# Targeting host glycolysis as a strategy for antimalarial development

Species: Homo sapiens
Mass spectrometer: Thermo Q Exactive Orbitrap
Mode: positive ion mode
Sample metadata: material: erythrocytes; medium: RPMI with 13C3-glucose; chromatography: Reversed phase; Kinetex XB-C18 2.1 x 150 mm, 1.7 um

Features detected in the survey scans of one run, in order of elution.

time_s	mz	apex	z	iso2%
40	175.909	6.8e4	-	-
40	126.103	6.7e4	-	-
41	178.946	3.0e5	-	-
41	147.969	7.7e4	-	-
41	200.922	7.0e4	-	-
41	152.995	1.3e5	-	-
41	219.973	1.2e5	-	-
41	129.959	9.9e4	-	-
41	113.960	6.5e4	-	-
41	143.118	5.5e4	-	-
42	112.018	3.1e5	-	-
42	97.515	2.3e5	-	-
42	98.014	1.5e5	-	-
42	234.957	1.4e5	-	-
42	129.979	1.4e5	-	-
42	294.863	1.3e5	-	-
42	167.082	6.6e4	-	-
43	131.113	6.1e4	-	-
44	177.957	8.2e4	-	-
45	158.972	1.4e5	-	-
45	196.957	1.2e5	-	-
45	188.979	8.2e4	-	-
45	195.138	7.3e4	-	-
45	217.957	5.8e4	-	-
45	157.974	2.4e5	-	-
45	140.962	2.3e5	-	-
45	100.015	1.5e5	-	-
45	100.080	5.9e4	-	-
45	88.113	5.8e4	-	-
45	193.144	5.6e4	-	-
46	180.990	2.0e5	-	-
46	100.933	1.2e5	-	-
46	129.952	7.6e4	-	-
46	112.121	6.4e4	-	-
46	116.002	6.1e4	-	-
47	122.060	2.4e5	-	-
47	195.949	2.4e5	-	-
47	128.971	1.2e5	-	-
47	145.069	5.8e4	-	-
47	210.933	1.3e5	-	-
